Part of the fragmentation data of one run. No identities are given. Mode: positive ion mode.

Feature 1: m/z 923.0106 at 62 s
peak_mz, INTENSITY
299.912, 62
319.935, 85
320.956, 112
321.931, 383
322.939, 99
341.933, 178
411.933, 64
431.950, 81
432.942, 81
433.941, 236
451.945, 66
452.951, 85
453.947, 257
545.960, 170
563.978, 110
565.960, 147
566.961, 112
567.934, 56
574.024, 62
655.999, 112
657.967, 122
675.987, 89
677.981, 579
678.982, 79
789.986, 830
791.011, 85
860.444, 91
923.011, 999

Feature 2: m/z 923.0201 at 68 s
peak_mz, INTENSITY
228.916, 78
229.922, 65
247.933, 113
250.917, 65
319.938, 82
321.928, 306
339.938, 155
341.934, 146
342.918, 65
411.933, 87
431.956, 81
433.943, 215
453.952, 317
454.928, 105
545.948, 231
563.979, 93
565.957, 236
657.963, 82
658.946, 59
675.981, 76
677.974, 999
678.967, 154
770.007, 72
789.993, 717
791.010, 91
791.988, 76
807.997, 81
923.007, 766

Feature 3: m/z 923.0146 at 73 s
peak_mz, INTENSITY
236.957, 71
247.929, 70
250.906, 89
319.928, 131
321.934, 216
339.932, 87
341.934, 112
413.928, 84
433.934, 134
451.947, 190
453.942, 216
454.934, 91
525.951, 87
543.957, 202
545.959, 194
563.959, 91
565.954, 277
566.946, 133
655.953, 133
657.962, 94
675.969, 101
677.974, 982
678.971, 166
769.972, 101
789.990, 753
790.989, 340
808.004, 84
923.005, 999

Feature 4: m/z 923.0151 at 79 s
peak_mz, INTENSITY
250.909, 154
256.963, 52
319.937, 102
320.921, 49
321.928, 254
341.928, 111
360.933, 62
388.991, 55
431.952, 48
433.946, 144
451.962, 86
453.951, 87
454.929, 59
543.943, 52
545.967, 158
546.948, 52
563.977, 87
565.965, 199
566.953, 104
627.982, 56
675.970, 51
676.897, 55
677.977, 457
678.971, 134
789.986, 633
790.993, 170
808.001, 49
923.012, 999

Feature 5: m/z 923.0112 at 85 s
peak_mz, INTENSITY
166.018, 75
238.955, 92
250.912, 129
319.928, 112
321.932, 167
339.939, 78
341.946, 101
431.953, 123
433.949, 60
451.954, 66
453.954, 183
454.940, 54
543.962, 158
545.961, 135
563.965, 132
565.965, 293
566.969, 166
655.956, 140
657.969, 66
675.969, 121
676.975, 58
677.981, 964
678.977, 163
789.989, 999
790.991, 86
792.000, 66
808.017, 120
923.018, 868

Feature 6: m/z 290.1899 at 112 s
peak_mz, INTENSITY
123.109, 317
124.113, 67
143.089, 439
145.046, 435
146.046, 98
156.096, 51
162.079, 81
169.084, 86
184.122, 62
185.908, 69
193.138, 108
194.132, 69
200.959, 69
202.105, 999
203.114, 53
206.140, 69
228.121, 111
233.891, 65
245.149, 225
284.186, 123
285.194, 55

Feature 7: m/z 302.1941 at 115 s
peak_mz, INTENSITY
123.109, 255
124.113, 95
128.093, 84
145.042, 299
159.061, 163
165.107, 147
184.091, 95
193.138, 86
202.104, 999
212.913, 97
216.115, 196
217.132, 106
223.948, 86
227.876, 92
228.121, 156
248.931, 134
284.200, 66
285.197, 55
302.192, 123

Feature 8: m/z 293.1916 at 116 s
peak_mz, INTENSITY
115.058, 51
123.112, 325
126.050, 85
143.087, 340
144.064, 76
145.046, 425
146.049, 46
156.100, 71
159.065, 178
162.076, 151
165.107, 67
184.129, 49
193.138, 283
196.904, 56
202.106, 999
203.106, 82
216.123, 402
217.124, 109
227.140, 77
228.120, 78
242.142, 54
245.148, 70
246.146, 57
250.147, 56
260.917, 61
269.922, 79
284.187, 201
285.179, 105

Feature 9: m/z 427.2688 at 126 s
peak_mz, INTENSITY
123.111, 69
159.059, 191
176.081, 72
202.107, 219
207.095, 89
216.121, 999
242.138, 74
267.121, 69
275.854, 89
285.181, 97
287.148, 82
293.865, 76
299.903, 93
300.168, 95
326.222, 87
329.168, 65
329.886, 54
336.879, 69
346.141, 95
354.904, 65
376.321, 91
401.874, 80
417.869, 85

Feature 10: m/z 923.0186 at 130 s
peak_mz, INTENSITY
229.917, 106
250.908, 83
320.934, 78
321.925, 233
328.976, 94
339.938, 111
342.931, 144
413.934, 110
431.945, 83
432.937, 77
433.935, 205
434.947, 71
453.952, 108
454.934, 99
474.946, 71
544.980, 77
545.947, 186
563.960, 115
565.958, 357
655.971, 78
657.960, 146
675.984, 82
677.976, 640
678.975, 136
769.997, 85
789.989, 952
790.989, 190
923.007, 999

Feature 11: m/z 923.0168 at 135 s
peak_mz, INTENSITY
229.924, 72
250.910, 93
299.936, 72
319.930, 132
321.930, 431
341.930, 73
342.913, 185
361.941, 70
433.948, 187
449.960, 70
451.953, 107
453.948, 195
454.947, 155
460.993, 64
523.947, 67
545.960, 206
561.353, 70
563.967, 70
565.966, 325
566.954, 88
635.957, 67
657.972, 172
677.982, 608
678.969, 177
733.652, 69
789.991, 672
790.998, 115
923.012, 999

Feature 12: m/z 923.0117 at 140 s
peak_mz, INTENSITY
238.955, 110
319.934, 266
320.919, 104
321.930, 458
339.939, 165
391.926, 121
411.945, 123
433.937, 253
451.954, 107
453.950, 225
454.947, 121
476.950, 110
522.232, 107
523.963, 113
543.954, 184
545.960, 313
563.972, 134
565.963, 711
566.961, 291
675.708, 107
675.977, 123
677.978, 736
678.980, 167
705.897, 132
789.996, 796
790.977, 148
807.996, 176
923.016, 999

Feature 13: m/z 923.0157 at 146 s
peak_mz, INTENSITY
319.937, 228
320.920, 89
321.931, 219
331.958, 103
339.937, 122
341.931, 306
411.934, 129
431.948, 139
433.947, 353
451.949, 92
453.944, 179
454.941, 150
543.957, 120
545.965, 212
563.961, 150
565.957, 527
566.932, 108
655.989, 89
657.961, 134
677.970, 835
678.969, 155
751.175, 96
769.993, 113
789.986, 983
790.985, 249
791.698, 89
795.829, 92
923.006, 999

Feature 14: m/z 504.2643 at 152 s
peak_mz, INTENSITY
344.076, 16
353.301, 16
390.078, 9
405.805, 10
412.947, 13
414.243, 9
422.244, 10
424.255, 11
428.840, 9
430.248, 8
437.525, 12
442.262, 20
450.221, 22
453.238, 13
458.262, 14
460.001, 10
460.295, 9
468.236, 24
469.247, 13
473.295, 12
486.253, 165
487.263, 49
488.285, 30
489.283, 9
504.260, 999

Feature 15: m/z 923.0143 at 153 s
peak_mz, INTENSITY
227.923, 105
248.923, 101
299.926, 91
319.939, 189
321.928, 288
339.938, 181
342.930, 81
431.944, 195
433.940, 157
453.949, 201
488.283, 139
504.262, 372
510.284, 159
511.276, 111
523.969, 179
543.964, 119
545.956, 81
563.965, 111
565.961, 368
627.994, 87
657.973, 183
662.927, 83
675.981, 133
677.981, 745
678.986, 218
789.993, 999
790.991, 211
923.012, 983

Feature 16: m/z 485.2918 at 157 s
peak_mz, INTENSITY
184.155, 595
303.196, 345
313.376, 535
331.842, 464
350.885, 666
353.816, 464
368.886, 666
374.825, 369
375.803, 511
384.790, 500
392.833, 440
395.830, 380
410.852, 999
413.273, 690
416.847, 392
418.449, 392
428.844, 488
446.861, 868
469.061, 476
470.287, 630

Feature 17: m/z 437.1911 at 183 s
peak_mz, INTENSITY
299.260, 154
303.112, 46
326.252, 32
334.857, 62
342.858, 30
350.879, 48
368.892, 66
378.873, 28
437.193, 999

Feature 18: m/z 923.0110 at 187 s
peak_mz, INTENSITY
247.936, 111
319.938, 108
321.931, 403
339.942, 108
341.945, 118
361.940, 82
433.943, 164
453.944, 298
454.931, 138
470.937, 88
472.940, 147
515.964, 88
525.964, 252
545.961, 131
565.967, 478
566.945, 85
655.959, 128
657.985, 321
675.983, 98
677.976, 999
678.975, 229
769.996, 105
789.989, 914
791.012, 125
923.011, 953

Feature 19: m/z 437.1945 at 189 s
peak_mz, INTENSITY
190.137, 77
251.899, 89
287.014, 49
299.270, 47
303.120, 67
305.028, 53
342.857, 51
354.844, 49
360.860, 51
378.870, 102
437.195, 999

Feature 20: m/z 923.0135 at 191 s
peak_mz, INTENSITY
229.916, 92
236.958, 169
250.911, 111
299.931, 92
319.931, 264
321.928, 290
339.928, 226
359.938, 92
411.922, 89
433.929, 188
451.967, 108
453.947, 270
454.951, 130
545.962, 124
565.962, 528
567.972, 80
655.963, 86
657.962, 172
658.981, 83
675.947, 146
677.977, 643
678.972, 201
789.990, 999
790.983, 185
902.019, 92
923.019, 824

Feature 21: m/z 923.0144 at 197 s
peak_mz, INTENSITY
227.927, 111
250.910, 191
321.930, 338
339.974, 131
341.927, 181
342.906, 137
348.981, 117
403.945, 104
413.935, 117
431.940, 141
433.938, 191
451.943, 117
453.953, 171
465.904, 134
543.953, 174
565.960, 432
566.953, 131
657.959, 188
677.978, 925
678.968, 151
769.964, 87
789.994, 661
790.976, 174
875.825, 131
923.007, 999

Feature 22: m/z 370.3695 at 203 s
peak_mz, INTENSITY
142.153, 510
143.154, 58
202.180, 155
261.227, 30
307.033, 43
333.134, 25
370.368, 999

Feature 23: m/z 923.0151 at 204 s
peak_mz, INTENSITY
249.910, 229
291.928, 127
320.922, 242
321.926, 381
322.933, 111
341.953, 307
403.948, 111
431.939, 324
433.950, 176
453.945, 246
543.951, 192
545.944, 266
563.966, 115
565.966, 651
566.955, 115
657.970, 364
675.984, 147
677.983, 803
679.036, 102
691.675, 160
769.990, 127
789.994, 999
790.993, 242

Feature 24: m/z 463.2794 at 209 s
peak_mz, INTENSITY
133.055, 897
293.852, 795
302.882, 551
312.756, 836
401.194, 551
403.839, 897
414.178, 836
419.200, 775
421.221, 775
459.324, 999
461.298, 958

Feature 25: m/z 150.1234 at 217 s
peak_mz, INTENSITY
120.072, 27
134.090, 128
135.098, 560
150.123, 999

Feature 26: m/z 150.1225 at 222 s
peak_mz, INTENSITY
134.089, 107
135.099, 492
136.102, 63
150.123, 999

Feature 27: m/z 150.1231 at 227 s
peak_mz, INTENSITY
120.073, 39
134.090, 98
135.097, 534
136.104, 71
150.123, 999

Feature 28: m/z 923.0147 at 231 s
peak_mz, INTENSITY
247.939, 110
319.926, 195
321.926, 415
322.915, 228
339.943, 95
341.943, 140
342.915, 132
356.675, 151
370.980, 103
413.934, 143
429.966, 103
433.939, 99
451.959, 147
453.962, 206
474.929, 99
523.974, 99
543.949, 169
545.963, 257
565.964, 470
566.949, 198
655.960, 121
675.982, 228
677.976, 687
789.989, 933
790.979, 345
807.973, 110
923.010, 999

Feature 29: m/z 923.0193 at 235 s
peak_mz, INTENSITY
250.912, 123
319.926, 119
321.928, 413
339.931, 156
342.935, 123
411.957, 90
431.947, 344
433.942, 268
453.956, 329
454.937, 90
472.982, 94
545.961, 145
563.960, 98
565.961, 344
566.962, 141
655.984, 228
657.970, 210
677.982, 792
678.966, 148
679.977, 90
789.993, 999
791.002, 167
808.002, 141
923.016, 749

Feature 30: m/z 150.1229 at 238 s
peak_mz, INTENSITY
120.077, 29
134.087, 102
135.098, 627
136.100, 51
150.123, 999

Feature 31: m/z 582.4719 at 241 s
peak_mz, INTENSITY
293.176, 58
304.262, 999
305.268, 106
311.288, 68
368.350, 135
369.338, 44

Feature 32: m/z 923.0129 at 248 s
peak_mz, INTENSITY
299.927, 175
321.940, 233
339.935, 124
341.936, 324
431.948, 175
433.938, 106
451.954, 175
453.951, 397
543.956, 179
545.959, 197
565.967, 361
566.963, 142
584.006, 150
655.957, 120
657.969, 164
677.975, 605
679.933, 113
785.186, 146
789.992, 999
791.012, 157
923.014, 821

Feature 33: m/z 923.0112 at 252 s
peak_mz, INTENSITY
250.915, 134
299.939, 79
319.928, 120
321.926, 126
341.934, 123
348.970, 85
362.936, 82
388.960, 73
433.943, 85
451.946, 85
454.941, 120
523.943, 117
543.950, 120
545.969, 178
563.955, 149
565.950, 283
566.952, 143
655.977, 82
657.964, 204
677.980, 555
678.972, 202
789.990, 643
790.982, 263
891.576, 114
923.006, 999

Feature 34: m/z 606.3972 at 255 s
peak_mz, INTENSITY
564.411, 42
565.446, 71
567.478, 47
568.454, 34
602.383, 48
604.350, 75
604.841, 36
606.395, 999

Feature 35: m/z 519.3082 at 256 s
peak_mz, INTENSITY
243.135, 101
314.835, 85
368.345, 52
421.237, 39
463.250, 39
516.273, 73
519.313, 999

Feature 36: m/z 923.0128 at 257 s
peak_mz, INTENSITY
291.942, 129
319.936, 99
321.922, 191
341.926, 110
413.972, 242
431.932, 191
433.945, 231
453.939, 198
454.946, 110
490.734, 140
545.958, 162
563.971, 162
565.959, 342
583.960, 143
657.963, 103
676.018, 99
677.972, 852
678.978, 129
768.928, 154
789.988, 999
791.004, 162
923.021, 661

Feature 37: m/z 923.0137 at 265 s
peak_mz, INTENSITY
250.941, 113
319.931, 222
321.937, 239
339.944, 118
341.925, 159
342.928, 138
354.109, 147
380.030, 206
420.953, 164
433.947, 176
453.940, 206
519.264, 613
520.260, 277
521.267, 155
543.945, 206
545.972, 164
565.961, 524
566.972, 155
675.977, 109
677.977, 705
678.975, 159
737.188, 138
789.986, 789
790.987, 193
808.029, 109
923.007, 999

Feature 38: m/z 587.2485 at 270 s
peak_mz, INTENSITY
519.261, 999
520.269, 145

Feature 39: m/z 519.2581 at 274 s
peak_mz, INTENSITY
337.082, 42
479.271, 784
480.273, 167
519.262, 999

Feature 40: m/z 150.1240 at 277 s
peak_mz, INTENSITY
120.071, 27
134.089, 129
135.099, 577
136.100, 94
150.123, 999

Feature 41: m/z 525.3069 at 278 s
peak_mz, INTENSITY
229.164, 39
275.119, 187
276.127, 60
481.288, 60
483.292, 39
522.600, 75
523.357, 71
525.308, 999

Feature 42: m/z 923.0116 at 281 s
peak_mz, INTENSITY
250.907, 310
321.928, 361
328.990, 169
341.947, 155
433.931, 244
451.943, 324
453.948, 272
543.970, 178
545.934, 131
563.972, 286
565.957, 797
566.956, 178
657.958, 117
675.975, 220
677.973, 999
678.974, 220
789.992, 863
790.983, 281
923.023, 436

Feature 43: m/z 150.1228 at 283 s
peak_mz, INTENSITY
134.090, 129
135.099, 714
136.102, 79
150.123, 999

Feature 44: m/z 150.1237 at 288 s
peak_mz, INTENSITY
120.075, 48
134.091, 109
135.098, 649
136.100, 80
150.123, 999

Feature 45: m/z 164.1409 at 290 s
peak_mz, INTENSITY
134.090, 146
135.096, 183
149.114, 230
162.121, 47
164.138, 999

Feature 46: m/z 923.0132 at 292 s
peak_mz, INTENSITY
236.968, 147
238.959, 177
247.934, 185
321.927, 324
329.255, 274
339.943, 212
341.938, 174
433.940, 112
453.946, 135
454.947, 143
502.812, 112
523.948, 162
543.971, 266
545.961, 247
565.981, 258
566.986, 135
655.984, 135
658.991, 100
677.975, 494
781.595, 108
789.985, 922
808.017, 108
923.021, 999

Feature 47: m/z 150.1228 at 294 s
peak_mz, INTENSITY
134.090, 100
135.098, 584
136.104, 53
150.123, 999

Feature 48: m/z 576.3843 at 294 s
peak_mz, INTENSITY
329.241, 16
473.313, 15
479.572, 23
535.313, 51
537.409, 31
538.408, 20
573.169, 19
573.358, 45
573.514, 47
576.388, 999

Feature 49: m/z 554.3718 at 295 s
peak_mz, INTENSITY
270.279, 12
271.280, 12
309.274, 12
550.631, 13
551.329, 239
551.629, 13
552.331, 153
552.528, 28
554.374, 999

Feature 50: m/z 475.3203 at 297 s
peak_mz, INTENSITY
249.075, 170
305.135, 96
361.191, 348
362.207, 102
413.274, 59
414.275, 47
417.252, 83
418.251, 73
430.218, 37
437.288, 57
472.253, 75
472.494, 67
472.762, 38
473.280, 96
473.496, 46
475.324, 999

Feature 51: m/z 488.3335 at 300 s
peak_mz, INTENSITY
240.910, 80
291.106, 68
308.906, 101
330.877, 61
447.288, 162
449.280, 136
451.302, 143
463.257, 68
484.291, 104
484.468, 68
485.295, 108
485.800, 44
486.491, 104
488.331, 999

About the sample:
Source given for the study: Multiple
Mass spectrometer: micrOTOF-Q II
Preparation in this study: Ethyl acetate extracts of isolate cultures; LC-MS on micrOTOF-Q II.
Strain: isolate 208
Extract: ethyl acetate
Accession: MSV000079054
